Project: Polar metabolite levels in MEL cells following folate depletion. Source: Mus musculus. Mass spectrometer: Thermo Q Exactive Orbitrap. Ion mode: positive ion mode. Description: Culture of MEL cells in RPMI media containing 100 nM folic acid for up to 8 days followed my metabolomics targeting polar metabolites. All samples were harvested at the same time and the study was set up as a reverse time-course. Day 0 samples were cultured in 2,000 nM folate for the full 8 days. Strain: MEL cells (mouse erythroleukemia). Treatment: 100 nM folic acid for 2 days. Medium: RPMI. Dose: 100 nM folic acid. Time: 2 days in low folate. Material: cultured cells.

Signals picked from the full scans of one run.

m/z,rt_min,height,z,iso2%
546.202,9.80,2.7e5,-,-
266.114,9.80,2.7e5,-,-
545.105,9.80,1.9e5,-,-
494.159,9.81,2.4e5,-,-
448.121,9.81,1.0e5,-,-
148.121,9.83,8.0e5,-,-
516.126,9.83,6.4e5,-,-
147.999,9.83,6.2e5,-,-
368.090,9.83,6.0e5,-,-
85.028,9.83,5.9e5,-,-
356.588,9.83,5.7e5,-,-
80.973,9.83,3.6e5,-,-
368.106,9.83,2.8e5,-,-
421.110,9.85,1.2e5,-,-
353.095,9.85,1.2e5,-,-
509.091,9.85,9.8e4,-,-
294.579,9.85,9.3e4,-,-
539.653,9.85,8.4e4,2,-
390.124,9.85,7.8e4,-,-
446.068,9.87,7.8e5,1,-
395.160,9.87,7.0e5,-,-
71.073,9.87,4.4e5,-,-
405.197,9.87,2.8e5,-,-
420.071,9.87,2.4e5,-,-
500.148,9.89,1.3e5,1,-
386.112,9.89,7.3e4,-,-
317.082,9.91,7.3e5,1,6
263.049,9.91,5.7e5,-,-
369.072,9.91,4.9e5,-,-
184.054,9.91,4.7e5,-,-
508.110,9.91,4.5e5,-,-
445.071,9.91,3.1e5,-,-
367.095,9.91,2.9e5,-,-
470.143,9.91,2.6e5,-,-
502.136,9.91,2.5e5,-,-
459.111,9.91,2.0e5,-,-
393.290,9.91,1.9e5,-,-
535.121,9.93,7.5e4,-,-
170.042,9.95,8.2e5,-,-
297.587,9.95,4.0e5,-,-
